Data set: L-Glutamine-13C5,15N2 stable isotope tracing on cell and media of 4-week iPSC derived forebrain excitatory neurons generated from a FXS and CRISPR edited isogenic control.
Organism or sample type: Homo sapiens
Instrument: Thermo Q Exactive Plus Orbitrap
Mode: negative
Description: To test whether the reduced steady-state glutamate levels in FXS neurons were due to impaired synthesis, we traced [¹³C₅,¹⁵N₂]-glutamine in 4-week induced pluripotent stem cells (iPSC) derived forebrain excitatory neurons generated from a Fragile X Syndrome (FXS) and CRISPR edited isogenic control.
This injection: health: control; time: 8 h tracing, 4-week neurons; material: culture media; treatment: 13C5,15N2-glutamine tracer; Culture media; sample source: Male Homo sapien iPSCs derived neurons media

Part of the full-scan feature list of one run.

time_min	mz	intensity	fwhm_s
4.82	132.056	2.7e6	10
4.82	145.051	2.4e6	7
4.82	91.029	1.9e6	9
4.82	131.035	1.4e6	6
4.82	82.029	1.3e6	7
4.82	148.051	1.2e6	7
4.82	92.024	1.2e6	6
4.82	120.056	1.2e6	10
4.82	134.035	1.1e6	6
4.82	130.040	1.1e6	6
4.82	105.045	1.0e6	10
4.82	136.051	1.0e6	7
4.82	157.051	9.8e5	7
4.82	118.040	9.3e5	10
4.82	150.066	9.1e5	6
4.82	123.055	9.1e5	10
4.82	121.051	9.0e5	10
4.82	171.067	8.9e5	10
4.82	122.035	8.8e5	7
4.82	133.051	8.5e5	6
4.85	328.046	1.2e7	29
4.85	89.023	1.0e7	7
4.97	89.023	1.3e7	13
4.99	94.979	3.8e6	141
4.99	411.057	9.4e5	10
5.08	106.040	1.2e7	14
5.08	83.024	3.3e6	11
5.08	132.056	2.8e6	10
5.08	145.051	2.7e6	13
5.08	92.024	1.1e6	16
5.08	118.040	1.1e6	9
5.08	130.040	9.2e5	10
5.08	133.051	8.8e5	9
5.11	89.023	1.2e7	6
5.18	196.072	7.0e6	26
5.23	130.086	1.4e7	13
5.25	145.051	1.8e6	6
5.25	79.955	8.3e5	14
5.27	83.024	2.7e6	6
5.32	134.048	1.8e6	10
5.35	128.034	9.9e5	16
5.37	106.040	1.4e7	10
5.37	107.035	5.8e6	26
5.37	132.056	3.1e6	11
5.37	109.039	2.9e6	11
5.37	145.051	2.6e6	4
5.37	131.035	1.8e6	6
5.37	118.040	1.4e6	7
5.37	171.067	1.4e6	6
5.37	120.056	1.4e6	14
5.37	157.051	1.3e6	7
5.37	130.040	1.3e6	10
5.37	121.051	1.3e6	26
5.37	134.035	1.2e6	26
5.37	133.051	1.2e6	16
5.37	148.051	1.2e6	23
5.37	105.045	1.2e6	27
5.37	159.067	1.0e6	7
5.37	122.035	1.0e6	26
5.37	136.051	9.7e5	16
5.37	163.062	9.6e5	26
5.37	186.078	9.2e5	24
5.37	92.024	9.0e5	8
5.37	147.067	8.2e5	23
5.39	79.955	1.0e6	7
5.42	91.029	1.3e6	4
5.44	237.101	1.0e6	23
5.44	434.172	4.0e6	20
5.46	134.048	2.4e6	17
5.46	237.081	1.6e6	16
5.49	128.034	1.1e6	20
5.51	237.091	2.5e8	26
5.51	106.040	1.8e7	8
5.51	475.191	1.4e7	25
5.51	107.035	8.0e6	7
5.51	109.039	4.2e6	4
5.51	83.024	3.9e6	4
5.51	145.051	3.9e6	7
5.51	131.035	2.4e6	7
5.51	89.023	2.1e6	7
5.51	148.051	1.8e6	7
5.51	118.040	1.7e6	8
5.51	134.035	1.6e6	8
5.51	120.056	1.6e6	10
5.51	105.045	1.5e6	8
5.51	157.051	1.5e6	7
5.51	171.067	1.5e6	8
5.51	122.035	1.5e6	6
5.51	121.051	1.4e6	10
5.51	133.051	1.3e6	10
5.51	159.067	1.3e6	7
5.51	150.066	1.2e6	8
5.51	122.975	1.2e6	10
5.51	163.062	1.2e6	10
5.51	123.055	1.2e6	10
5.51	186.078	1.2e6	7
5.51	90.008	9.7e5	6
5.51	175.062	9.3e5	6
5.51	81.044	9.2e5	4
5.51	147.067	8.9e5	7
5.51	235.076	8.3e5	3
5.53	130.086	1.6e7	27
5.53	259.074	1.1e6	54
5.54	477.185	1.1e6	27
5.56	91.029	1.8e6	6
5.56	237.079	1.6e6	25
5.63	89.023	2.0e6	7
5.63	148.043	1.1e6	10
5.72	203.082	1.8e6	17
5.73	497.173	2.3e6	15
5.75	411.057	1.2e6	9
5.77	83.024	2.9e6	7
5.77	145.051	2.3e6	9
5.77	92.024	1.0e6	9
5.77	122.035	1.0e6	9
5.77	136.051	9.7e5	4
5.77	98.023	9.1e5	20
5.79	176.002	1.1e6	17
5.79	124.990	9.6e5	16
5.82	94.979	4.9e6	36
5.82	146.045	1.7e6	20
5.99	94.979	5.0e6	12
6.01	91.029	1.3e6	9
6.11	94.979	5.0e6	9
6.11	166.053	9.8e5	35
6.13	132.056	1.7e6	7
6.13	91.029	1.2e6	6
6.16	129.018	1.7e6	20
6.16	191.019	1.4e6	17
6.25	166.053	1.0e6	55
6.30	106.040	9.8e6	19
6.30	136.051	9.6e5	9
6.35	116.071	1.1e7	19
6.35	94.979	5.6e6	14
6.35	172.957	1.8e6	66
6.52	94.979	5.8e6	7
6.61	114.055	3.5e6	35
6.66	180.066	1.3e7	16
6.66	383.123	1.7e6	13
6.66	202.048	1.0e6	22
6.66	354.032	9.4e5	14
6.69	170.996	1.1e6	19
6.69	76.969	8.6e5	99
6.73	91.029	1.7e6	46
6.73	136.051	9.2e5	29
6.83	94.979	5.6e6	7
6.90	237.091	2.4e6	3
6.98	367.106	2.5e6	14
7.09	109.040	3.6e6	20
7.09	83.024	2.9e6	7
7.09	91.029	2.4e6	13
7.09	92.024	1.5e6	7
7.09	122.035	1.4e6	7
7.09	82.028	1.1e6	39
7.09	81.044	8.7e5	65
7.09	107.024	8.4e5	7
7.09	123.055	8.4e5	20
7.12	107.035	5.3e6	12
7.12	132.056	3.4e6	12
7.12	145.051	3.0e6	12
7.12	131.035	2.0e6	7
7.12	148.051	1.6e6	12
7.12	157.051	1.5e6	7
7.12	171.067	1.4e6	10
7.12	130.040	1.4e6	10
7.12	121.051	1.3e6	7
7.12	118.040	1.3e6	12
7.12	120.056	1.3e6	12
7.12	133.051	1.3e6	10
7.12	134.035	1.3e6	7
7.12	136.051	1.3e6	6
7.12	163.062	1.2e6	7
7.12	105.045	1.2e6	19
7.12	159.067	1.1e6	12
7.12	90.008	9.3e5	7
7.12	150.066	9.2e5	16
7.12	147.067	9.0e5	7
7.12	175.062	8.9e5	7
7.12	260.980	8.9e5	10
7.12	186.078	8.6e5	12
7.12	258.982	8.1e5	10
7.14	215.032	1.5e7	13
7.14	80.915	1.6e6	14
7.14	179.055	1.6e6	16
7.14	78.918	1.3e6	14
7.15	226.996	4.2e6	13
7.17	283.030	1.6e6	10
7.19	135.029	1.0e7	9
7.19	165.040	3.4e6	9
7.21	208.934	2.5e6	22
7.21	131.035	1.4e6	10
7.21	80.964	1.0e6	6
7.24	245.043	2.6e6	10
7.24	210.931	1.0e6	13
7.24	284.049	1.5e6	14
7.26	285.046	5.9e6	13
7.26	98.966	2.1e6	9
7.26	220.101	9.5e5	17
7.29	217.048	2.5e7	19
7.31	96.968	8.1e6	10
7.31	181.071	5.8e6	20
7.31	94.924	2.1e6	19
7.31	132.885	1.3e6	16
7.31	207.068	1.0e6	16
7.36	98.966	2.9e6	7
7.41	96.968	8.1e6	9
7.41	130.888	3.2e6	16
7.41	128.891	2.9e6	16
7.41	92.927	2.8e6	19
7.41	232.924	1.6e6	17
7.43	128.034	3.5e6	37
7.43	117.018	1.6e6	17
7.43	112.984	8.8e5	16
7.44	290.088	1.8e6	10
7.44	286.912	1.4e6	17
7.45	319.007	1.8e6	6
7.45	129.018	1.6e6	13
7.45	283.030	1.5e6	6
7.45	280.104	1.3e6	7
7.46	308.099	6.3e6	6
7.46	309.096	8.7e5	6
7.48	275.054	1.1e6	13
7.48	131.035	9.2e5	7
7.50	215.032	5.4e7	16
7.50	226.996	3.8e6	7
7.50	142.050	1.9e6	19
7.51	369.121	1.3e6	13
7.65	106.040	1.4e7	6
7.65	107.035	7.0e6	6
7.65	94.979	6.0e6	16
7.65	132.056	3.9e6	6
7.65	145.051	3.2e6	6
7.65	131.035	2.4e6	6
7.65	91.029	2.2e6	7
7.65	118.040	1.9e6	6
7.65	130.040	1.8e6	6
7.65	157.051	1.8e6	6
7.65	171.067	1.7e6	6
7.65	148.051	1.7e6	6
7.65	121.051	1.6e6	6
7.65	120.056	1.5e6	6
7.65	134.035	1.5e6	6
7.65	122.035	1.4e6	6
7.65	133.051	1.4e6	6
7.65	136.051	1.3e6	6
7.65	90.008	1.2e6	6
7.65	163.062	1.1e6	6
7.65	159.067	1.1e6	6
7.65	175.062	1.0e6	6
7.65	150.066	9.7e5	6
7.65	186.078	9.4e5	6
7.65	147.067	8.8e5	6
7.67	195.050	3.3e6	28
7.67	83.024	2.9e6	11
7.67	193.065	2.3e6	10
7.69	118.050	2.6e7	11
7.69	298.115	8.7e6	10
7.69	165.040	3.8e6	13
7.69	74.023	1.6e6	17
7.72	139.983	7.4e6	14
7.72	101.023	1.7e6	16
7.79	81.044	1.1e6	50
7.81	88.039	5.8e6	14
7.81	130.061	2.8e6	13
7.81	310.126	1.3e6	10
7.81	136.050	1.1e6	6
7.83	387.165	1.0e6	13
7.84	547.169	1.5e6	18
7.86	367.106	2.6e7	22
7.86	366.109	6.7e6	22
7.86	171.006	5.0e6	18
7.86	154.061	3.3e6	21
7.86	179.055	2.7e6	26
7.86	318.096	2.4e6	16
7.86	256.096	1.3e6	17
7.86	220.101	1.0e6	28
7.86	197.021	1.0e6	18
7.86	87.007	9.4e5	46
7.88	101.023	2.1e6	10
7.88	85.028	1.1e6	31
7.88	76.969	1.0e6	48
7.88	242.080	1.0e6	16
7.88	119.034	9.1e5	40
7.88	189.077	8.1e5	10
7.91	89.023	4.3e6	38
7.91	71.012	2.2e6	27
7.91	143.034	9.9e5	31
7.91	121.028	8.5e5	35
7.91	165.018	8.2e5	21
7.91	409.176	1.0e6	8
7.93	332.136	1.0e7	12
7.93	94.979	7.5e6	68
7.93	161.045	7.3e6	37
7.93	145.061	5.5e6	18
7.93	113.023	4.2e6	28
7.93	175.024	2.9e6	16
7.93	112.050	2.3e6	21
7.93	314.126	8.4e5	22
7.95	152.072	1.3e8	18
7.95	106.040	1.9e7	18
7.95	107.035	8.9e6	18
7.95	109.040	5.3e6	7
7.95	151.075	5.1e6	18
7.95	145.051	4.9e6	7
7.95	83.024	3.7e6	8
7.95	146.058	3.4e6	18
7.95	151.068	3.4e6	18
7.95	131.035	3.1e6	6
7.95	91.029	2.8e6	7
7.95	122.035	2.4e6	7
7.95	157.051	2.2e6	8
7.95	134.035	2.0e6	8
7.95	121.051	1.9e6	18
7.95	136.051	1.9e6	8
7.95	171.067	1.9e6	17
7.95	163.062	1.8e6	17
7.95	130.040	1.8e6	18
7.95	120.056	1.8e6	18
7.95	92.024	1.8e6	8
7.95	105.045	1.7e6	20
7.95	159.067	1.6e6	8
7.95	82.028	1.6e6	8
7.95	150.066	1.4e6	10
7.95	90.008	1.4e6	17
7.95	150.078	1.4e6	17
7.95	175.062	1.4e6	17
7.95	107.024	1.2e6	6
7.95	162.066	1.2e6	7
7.95	186.078	1.2e6	18
7.95	124.050	1.2e6	20
7.95	123.055	1.1e6	20
7.95	193.073	1.1e6	31
7.95	110.035	9.4e5	18
7.95	187.062	9.3e5	7
7.95	160.051	8.9e5	6
7.95	149.046	8.3e5	6
7.98	134.061	8.5e6	18
7.98	202.072	1.9e6	14
7.98	346.056	1.7e6	26
7.98	327.135	1.3e6	16
7.98	108.011	1.2e6	14
7.98	147.055	9.3e5	17
7.98	82.040	8.7e5	8
8.00	124.006	6.2e6	11
8.07	188.056	1.1e7	31
8.09	494.190	2.1e6	12
8.12	128.034	3.4e6	7
8.12	130.050	1.2e6	6
8.12	540.055	2.2e6	22
8.12	662.103	2.1e6	21
8.14	341.109	1.9e6	17
8.14	121.040	1.5e6	34
8.17	134.048	1.0e7	24
8.21	106.040	1.2e7	7
8.21	109.039	3.5e6	14
8.21	132.056	3.1e6	13
8.21	145.051	2.9e6	13
8.21	157.051	1.4e6	13
8.21	134.035	1.3e6	13
8.21	163.062	1.1e6	13
8.21	107.024	8.3e5	13
8.21	175.062	8.2e5	13
8.28	147.048	3.9e6	16
8.28	78.958	9.8e5	6
8.31	102.055	2.7e6	13
8.35	74.023	5.0e6	7
8.35	148.051	3.1e6	18
8.38	311.094	4.3e6	30
8.38	309.087	2.3e6	28
8.38	149.049	1.2e6	13
8.38	103.058	8.6e5	13
8.38	103.052	8.2e5	14
8.40	147.048	5.5e6	6
8.40	88.039	2.9e6	6
8.40	133.051	2.4e6	11
8.40	78.958	1.4e6	4
8.41	306.077	1.7e7	30
8.41	307.074	2.3e6	30
8.43	74.023	8.2e6	4
8.43	96.968	4.1e6	13
8.43	148.052	3.2e6	4
8.43	312.090	1.9e6	30
8.43	129.038	1.5e6	10
8.43	156.029	1.1e6	13
8.45	134.048	2.1e6	16
8.45	89.023	1.6e6	10
8.45	131.044	1.5e6	8
8.47	102.055	3.6e6	8
8.47	114.018	2.5e6	16
8.47	129.031	1.6e6	7
8.50	148.052	3.9e6	4
8.50	106.068	1.3e6	13
8.50	116.070	1.2e6	6
8.50	115.002	1.2e6	13
8.52	74.023	1.1e7	7
8.52	104.034	4.1e6	17
8.52	129.038	1.8e6	6
8.52	156.029	1.6e6	6
8.52	136.043	1.4e6	6
8.52	174.032	1.3e6	16
